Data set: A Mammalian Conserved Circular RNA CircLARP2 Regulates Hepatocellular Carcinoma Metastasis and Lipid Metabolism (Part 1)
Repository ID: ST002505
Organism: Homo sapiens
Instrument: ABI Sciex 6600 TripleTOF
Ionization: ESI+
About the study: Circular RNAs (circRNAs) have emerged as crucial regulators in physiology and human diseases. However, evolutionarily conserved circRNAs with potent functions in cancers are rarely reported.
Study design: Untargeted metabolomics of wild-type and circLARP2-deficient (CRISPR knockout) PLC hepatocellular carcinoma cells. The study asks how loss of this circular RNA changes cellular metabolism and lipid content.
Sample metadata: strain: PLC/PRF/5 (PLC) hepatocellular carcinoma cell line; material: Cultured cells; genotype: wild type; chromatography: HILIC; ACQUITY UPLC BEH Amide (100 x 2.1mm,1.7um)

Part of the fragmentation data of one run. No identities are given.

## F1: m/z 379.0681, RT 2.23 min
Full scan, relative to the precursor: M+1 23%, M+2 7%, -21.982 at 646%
strong (>30%): 45.0312 45.0369 89.0625 116.0536 137.0443 203.9980 204.0181 211.0179 238.0267 361.2798

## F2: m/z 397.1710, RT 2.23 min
strong (>30%): 286.3140 294.1589

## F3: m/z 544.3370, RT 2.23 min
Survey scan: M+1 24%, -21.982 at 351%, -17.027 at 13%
strong (>30%): 146.9781 184.0664 485.2527 485.2898
medium (5-30%): 339.2697

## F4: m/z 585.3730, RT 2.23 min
strong (>30%): 585.3754
medium (5-30%): 177.1043 256.2577 284.1804 284.2917 302.1880 371.2055 372.2107 372.2296 372.2459 485.2372

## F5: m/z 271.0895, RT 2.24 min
strong (>30%): 57.0653 71.0832 72.0807

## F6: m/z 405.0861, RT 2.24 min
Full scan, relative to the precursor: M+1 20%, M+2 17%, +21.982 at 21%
strong (>30%): 405.1884

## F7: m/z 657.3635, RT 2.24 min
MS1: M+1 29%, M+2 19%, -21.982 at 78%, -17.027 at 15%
strong (>30%): 657.3312 657.3708
medium (5-30%): 657.1763 657.5762

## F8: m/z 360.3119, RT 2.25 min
strong (>30%): 44.0512 101.0218 142.1579 202.1818 296.2306

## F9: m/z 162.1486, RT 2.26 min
strong (>30%): 41.0398 42.0351 43.0211 55.0579 56.0466 70.0621 80.0529 84.0430 106.0676 107.0613 117.0383 117.0474 134.0668 134.0781

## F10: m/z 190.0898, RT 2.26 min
strong (>30%): 58.9942
medium (5-30%): 43.0156 67.0523 69.0659 101.0402 107.0627 118.0713 134.0521 134.0684 145.0695 147.0463 155.0592 163.0549

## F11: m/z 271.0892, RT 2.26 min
strong (>30%): 43.0534 57.0674 57.0717 71.0868 72.0867 86.1051 112.0545 130.0668

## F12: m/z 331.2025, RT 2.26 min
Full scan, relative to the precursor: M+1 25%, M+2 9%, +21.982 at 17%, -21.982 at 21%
strong (>30%): 98.9814 101.0402 116.0189 157.0692

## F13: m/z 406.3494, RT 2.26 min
strong (>30%): 406.3351

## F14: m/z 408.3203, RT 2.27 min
strong (>30%): 89.0600 408.3232

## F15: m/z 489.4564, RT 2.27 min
strong (>30%): 133.0955 244.2392

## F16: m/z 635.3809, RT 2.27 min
strong (>30%): 89.0600 177.1063
medium (5-30%): 133.0826

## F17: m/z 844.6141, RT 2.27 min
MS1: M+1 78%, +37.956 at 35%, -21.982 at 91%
strong (>30%): 184.0761 808.4703

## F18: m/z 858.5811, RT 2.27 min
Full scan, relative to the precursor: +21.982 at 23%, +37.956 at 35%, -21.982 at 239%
strong (>30%): 184.0703 799.4695 799.5450 844.5851

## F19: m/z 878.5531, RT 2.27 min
strong (>30%): 793.5841 858.5684 858.5972 878.5419

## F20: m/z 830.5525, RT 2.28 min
strong (>30%): 184.0724 672.3942 688.4230 771.4385 771.4736 771.5400

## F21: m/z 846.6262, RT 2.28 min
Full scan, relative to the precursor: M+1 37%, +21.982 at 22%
strong (>30%): 184.0686 830.5471 846.6166
medium (5-30%): 788.6006

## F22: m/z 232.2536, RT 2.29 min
strong (>30%): 161.0908
medium (5-30%): 133.0940 146.0614 160.0740
weak (<5%): 44.0512 56.0550 57.0675 58.9921 67.0546 69.0718 78.0440 84.0469 132.0779 150.0745

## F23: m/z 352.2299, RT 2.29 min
strong (>30%): 114.0371 160.0402 176.0645
medium (5-30%): 91.0496 91.0603 189.0646 189.0801 242.2494 249.1901 264.0639 292.1911 292.2007 352.2323

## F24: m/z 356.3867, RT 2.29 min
strong (>30%): 73.0456 83.0835 97.0990 160.0420 262.0218 313.1267

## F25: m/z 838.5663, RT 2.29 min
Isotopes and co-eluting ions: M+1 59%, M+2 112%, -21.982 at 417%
strong (>30%): 184.0609 184.0724 779.5231 780.5239 816.5781 816.6262
medium (5-30%): 653.5690 779.5427

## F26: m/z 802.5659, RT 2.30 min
strong (>30%): 184.0572 184.0782 743.4592

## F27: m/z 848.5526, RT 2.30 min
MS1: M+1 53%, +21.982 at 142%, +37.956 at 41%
strong (>30%): 184.0705 789.4575 790.5714
medium (5-30%): 566.2813 788.5654 789.5247 802.5486

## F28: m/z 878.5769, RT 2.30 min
strong (>30%): 184.0686 793.6087 818.5754 819.4641 819.5486 848.5930 878.5762

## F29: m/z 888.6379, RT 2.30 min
strong (>30%): 184.0724 184.0801 830.5759 888.6430
medium (5-30%): 628.5054 628.5160 729.5246 830.5070

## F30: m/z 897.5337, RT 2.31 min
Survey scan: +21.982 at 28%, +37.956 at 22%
strong (>30%): 796.6241 812.5478
medium (5-30%): 754.5581 839.5948 888.5299

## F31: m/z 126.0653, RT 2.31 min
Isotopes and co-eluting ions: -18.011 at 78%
strong (>30%): 83.0451

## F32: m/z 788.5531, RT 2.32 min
strong (>30%): 184.0782
medium (5-30%): 185.0786 186.0682 186.0816 727.1733 729.4335 729.4828 729.5208 764.5577
weak (<5%): 86.0921 404.2873 603.5000 605.4659 605.4935

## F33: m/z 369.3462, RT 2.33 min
strong (>30%): 83.0476 90.0521 91.0483 98.0582 100.0652 116.0296 116.0372 162.0321 174.0435 202.0282 203.0341 219.0585 219.0689 369.3512

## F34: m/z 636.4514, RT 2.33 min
strong (>30%): 184.0800 636.4533
medium (5-30%): 90.0601 117.0901 133.0876 174.1325 177.1065

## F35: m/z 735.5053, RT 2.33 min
strong (>30%): 184.0648 184.0762
medium (5-30%): 185.0747

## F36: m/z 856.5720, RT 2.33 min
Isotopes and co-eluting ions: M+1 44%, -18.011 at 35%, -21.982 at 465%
strong (>30%): 856.5651
medium (5-30%): 184.0705 797.4690 797.5047 797.5444 798.5527 854.5963
weak (<5%): 673.5098 796.4971 854.5101

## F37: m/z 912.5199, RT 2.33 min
strong (>30%): 854.5634 912.5150
medium (5-30%): 797.4611 827.5452 856.5610

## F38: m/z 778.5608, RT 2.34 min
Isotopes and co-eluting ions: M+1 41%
strong (>30%): 184.0800 719.4861 778.5585
medium (5-30%): 364.2754 385.2581 386.2628 386.2821 386.3015 387.2715 387.3074 389.2817 392.2679 392.2986 637.5599

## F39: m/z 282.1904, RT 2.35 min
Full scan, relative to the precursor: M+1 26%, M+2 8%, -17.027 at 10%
strong (>30%): 45.0360 89.0654 150.0849
medium (5-30%): 235.0598

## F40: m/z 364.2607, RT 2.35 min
strong (>30%): 266.2882
medium (5-30%): 84.0779 112.1037 266.3065

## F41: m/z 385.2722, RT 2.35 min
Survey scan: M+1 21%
strong (>30%): 55.0538 67.0524 77.0368 79.0565 81.0695 91.0496 93.0693 95.0865 105.0643 117.0627 119.0844 133.1022 159.1172 385.2665

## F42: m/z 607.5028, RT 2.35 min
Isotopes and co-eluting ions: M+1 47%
strong (>30%): 163.1448 279.2585 279.2726 607.5111
medium (5-30%): 67.0535 79.0540 81.0733 83.0835 95.0797 95.0892 97.0575 97.0962 109.0993 119.0829

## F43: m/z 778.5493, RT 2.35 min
strong (>30%): 184.0763 770.5726 778.5586
medium (5-30%): 387.2854 392.2875 392.2986 392.3209 393.2873 637.5245 719.4561 719.5164 770.4946 770.5375 770.6428

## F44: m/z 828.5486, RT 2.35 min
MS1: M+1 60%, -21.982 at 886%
strong (>30%): 828.5400
medium (5-30%): 184.0839 769.4301 769.4886 806.5744 806.6024 811.4826
weak (<5%): 86.0986 505.7029 623.4637 645.4541 645.5041 747.4724 770.6155

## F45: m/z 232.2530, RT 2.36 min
strong (>30%): 161.0801
medium (5-30%): 43.0534 57.0728 132.0828 133.0876 146.0547 160.0776 230.2416
weak (<5%): 44.0485 58.0729 59.0698 71.0833 105.0614 133.0470

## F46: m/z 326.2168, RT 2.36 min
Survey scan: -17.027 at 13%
strong (>30%): 45.0332 89.0587 133.0860 299.1257

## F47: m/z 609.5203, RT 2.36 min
strong (>30%): 81.0683 109.0964 176.1018 184.0667 221.1391 279.2656 305.2816 568.3263 591.5157 609.5217

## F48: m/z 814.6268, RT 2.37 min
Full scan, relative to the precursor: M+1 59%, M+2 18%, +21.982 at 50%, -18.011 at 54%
strong (>30%): 184.0763 814.6200
weak (<5%): 185.0690 754.5543 755.4926 812.0792 812.1312 812.5518 812.6159

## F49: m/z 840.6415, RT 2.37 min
strong (>30%): 814.6160 840.6335
medium (5-30%): 184.0667 185.0709 755.5080 781.5021 782.5317 782.5710 782.5985 814.5759 814.6802

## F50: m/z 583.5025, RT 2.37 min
strong (>30%): 57.0685 97.0644 119.0859 184.0686 184.0839 279.2585 279.2773 285.2360

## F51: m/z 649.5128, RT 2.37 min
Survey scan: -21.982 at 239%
strong (>30%): 649.5197
medium (5-30%): 95.0783 184.0763

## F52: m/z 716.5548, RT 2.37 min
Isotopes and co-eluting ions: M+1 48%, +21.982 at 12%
strong (>30%): 184.0705 716.5491

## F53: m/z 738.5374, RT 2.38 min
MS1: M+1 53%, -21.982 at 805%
strong (>30%): 679.4528 738.5285
medium (5-30%): 184.0667 361.2591 361.2884 555.4424 597.4843 597.5117 679.4858 724.5081

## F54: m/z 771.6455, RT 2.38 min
strong (>30%): 184.0724 771.6457
medium (5-30%): 162.9546 185.0766 712.3949 712.4399 728.4698 746.5352 746.5736 746.6197
weak (<5%): 186.0759 630.5045 630.5257 630.5539

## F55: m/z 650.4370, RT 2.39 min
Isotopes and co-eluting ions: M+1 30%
strong (>30%): 184.0648 650.4404

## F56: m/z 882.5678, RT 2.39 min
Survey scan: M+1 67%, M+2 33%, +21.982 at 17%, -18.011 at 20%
strong (>30%): 184.0801 824.5445 882.5626
medium (5-30%): 222.0930 341.1105 341.1313 452.1948 536.3055 566.3114 624.3588 723.4267 723.4569 724.4172 752.4482

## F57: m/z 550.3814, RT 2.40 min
strong (>30%): 184.0706
medium (5-30%): 96.0922 104.1043 147.0669 532.3622

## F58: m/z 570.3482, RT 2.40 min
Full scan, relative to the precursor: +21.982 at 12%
strong (>30%): 59.0709 89.0561 89.0667 104.1029 133.0779 177.1140 184.0591 185.0766 371.2143 371.2333 552.3138 552.3370 570.3515

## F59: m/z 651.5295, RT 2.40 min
strong (>30%): 184.0686 185.0766 651.5339
medium (5-30%): 67.0524 77.0368 89.0561 107.0846 109.1037 111.1150 133.0860 145.0934 185.0652

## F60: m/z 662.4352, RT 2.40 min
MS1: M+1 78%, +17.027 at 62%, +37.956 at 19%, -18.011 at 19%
strong (>30%): 184.0706
medium (5-30%): 651.5411

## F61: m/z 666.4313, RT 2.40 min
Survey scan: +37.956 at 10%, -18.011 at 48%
strong (>30%): 184.0744 666.4283
medium (5-30%): 86.0921 133.0827

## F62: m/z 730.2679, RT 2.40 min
strong (>30%): 184.0763
medium (5-30%): 716.5868
weak (<5%): 86.0973 716.5341

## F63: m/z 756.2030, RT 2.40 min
strong (>30%): 184.0725
medium (5-30%): 572.4610 697.4490 697.5010 730.5953
weak (<5%): 86.0947 104.1043 221.1266 571.4662 573.4331 573.4802 615.4790 730.5193 730.5612

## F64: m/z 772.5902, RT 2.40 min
strong (>30%): 184.0706 772.5984
weak (<5%): 756.5551

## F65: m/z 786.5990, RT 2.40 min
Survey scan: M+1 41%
strong (>30%): 184.0725 786.6016

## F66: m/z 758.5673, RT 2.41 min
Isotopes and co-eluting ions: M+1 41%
strong (>30%): 184.0744 758.5702

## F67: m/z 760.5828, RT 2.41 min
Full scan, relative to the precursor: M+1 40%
strong (>30%): 184.0725 760.5880

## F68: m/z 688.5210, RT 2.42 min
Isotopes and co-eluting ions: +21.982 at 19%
strong (>30%): 184.0744 505.3491 688.5119
medium (5-30%): 131.0673 503.3168 629.3054 629.3407 629.3654

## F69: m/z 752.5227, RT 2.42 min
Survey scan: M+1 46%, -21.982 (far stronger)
strong (>30%): 693.4506 752.5292
medium (5-30%): 86.0986 146.9749 184.0706 361.2671 361.2938 363.2838 388.2927 389.3040 569.4424 611.4973 611.5494 611.5703

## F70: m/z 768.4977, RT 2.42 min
strong (>30%): 184.0744 627.5195 709.5062
medium (5-30%): 341.3052 341.3234 585.4717 585.4921 585.5228 623.5059 709.4125 709.5585 754.5543 764.5616 766.1672

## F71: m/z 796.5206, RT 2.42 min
strong (>30%): 184.0706 737.4139 737.4635 768.5534 768.5845
medium (5-30%): 162.9529 184.0839 185.0786 608.4224 613.4935 625.5146 627.5300 655.5395 655.5646

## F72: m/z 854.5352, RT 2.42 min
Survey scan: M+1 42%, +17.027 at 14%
strong (>30%): 184.0725 222.0868 281.1026 354.1313 425.2082 480.2734 564.2867 624.3553 666.4464 695.4576 737.4329 796.4814 796.5290 796.5646

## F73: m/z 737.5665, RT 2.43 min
strong (>30%): 184.0706 732.5414
medium (5-30%): 732.5071
weak (<5%): 86.0921 124.9923 185.0786 186.0817 188.0844 596.4783 596.4955 613.4587 720.4968 730.2535 730.6219

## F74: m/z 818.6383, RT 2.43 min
strong (>30%): 184.0744 760.5880
medium (5-30%): 86.0921 439.3426 516.3062 601.2720 629.3936 677.5239 677.5531 677.5751 760.5260 784.5575 800.5356 800.5913

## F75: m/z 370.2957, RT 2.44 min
strong (>30%): 57.0653 85.0263 100.0750 101.0742 311.2621 370.2943

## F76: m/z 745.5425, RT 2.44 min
strong (>30%): 184.0762 604.5532
medium (5-30%): 185.0651 185.0766 603.5654 604.5912 686.4373 730.5457 730.5648
weak (<5%): 60.0807 124.9969 603.5172 686.4631 743.2827

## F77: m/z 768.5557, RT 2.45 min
strong (>30%): 627.5474 768.5648
medium (5-30%): 184.0781 585.4716 695.4574 709.5096 754.5386
weak (<5%): 86.0960 341.3103 563.4824 627.4770 695.5167 709.3936 766.1514

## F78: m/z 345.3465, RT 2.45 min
strong (>30%): 253.1006 258.2754 284.2921

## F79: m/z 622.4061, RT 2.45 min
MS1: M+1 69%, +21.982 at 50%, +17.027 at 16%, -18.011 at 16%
strong (>30%): 184.0629 184.0705 184.0781 622.3974
medium (5-30%): 184.0572

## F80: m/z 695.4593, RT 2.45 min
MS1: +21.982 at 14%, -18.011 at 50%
strong (>30%): 184.0705 571.4627 695.4611
medium (5-30%): 146.9834 184.0838 186.0759 549.4838 692.4996 692.5551

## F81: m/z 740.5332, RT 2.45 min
strong (>30%): 599.5021 732.5526 740.5307
medium (5-30%): 89.0574 133.0843 177.1158 184.0686 557.4808 681.4540 723.4303 723.4869
weak (<5%): 221.1453 265.1634 313.2859

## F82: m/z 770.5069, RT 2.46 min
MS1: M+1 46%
strong (>30%): 184.0762 711.4386
medium (5-30%): 162.9456 162.9618 587.4589 629.5132 629.5414 711.3712 711.5248 752.5020
weak (<5%): 86.0921 587.4998 587.5236 710.5244

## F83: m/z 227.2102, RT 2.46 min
strong (>30%): 55.0558 57.0685 69.0647 81.0682 95.0741 97.0961 210.1840

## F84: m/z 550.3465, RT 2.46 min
strong (>30%): 184.0799
medium (5-30%): 57.0653 83.0834 104.1042 133.0809 532.3454

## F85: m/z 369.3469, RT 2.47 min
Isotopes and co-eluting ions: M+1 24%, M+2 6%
strong (>30%): 100.0777 310.2833
medium (5-30%): 83.0501 91.0589 162.0373 219.0666 223.9290 224.2172 224.2403 225.8424 226.0198 226.0473 226.8487 369.3482

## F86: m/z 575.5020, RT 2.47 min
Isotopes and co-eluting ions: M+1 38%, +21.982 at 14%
strong (>30%): 575.5106
medium (5-30%): 57.0706 67.0546 81.0745 83.0873 85.1001 95.0878 109.1007 111.1193 121.1000 135.1101 135.1248 237.2125 265.2410

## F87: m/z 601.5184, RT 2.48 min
strong (>30%): 601.5229
medium (5-30%): 81.0657 81.0758 95.0837 111.1119 121.0954 137.1332 263.2332 265.2342 313.2782 314.2963 339.2958 577.5046

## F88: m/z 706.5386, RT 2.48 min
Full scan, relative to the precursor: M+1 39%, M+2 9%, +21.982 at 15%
strong (>30%): 184.0723 706.5291

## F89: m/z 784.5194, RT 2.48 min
strong (>30%): 184.0723 725.4570 725.5213
medium (5-30%): 601.4988 724.4771 725.4305 725.4759 726.4830 726.5247 766.5865 767.4543 767.5010 767.5400 782.1143

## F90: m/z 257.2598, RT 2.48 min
strong (>30%): 257.2503

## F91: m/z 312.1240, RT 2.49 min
strong (>30%): 312.3181
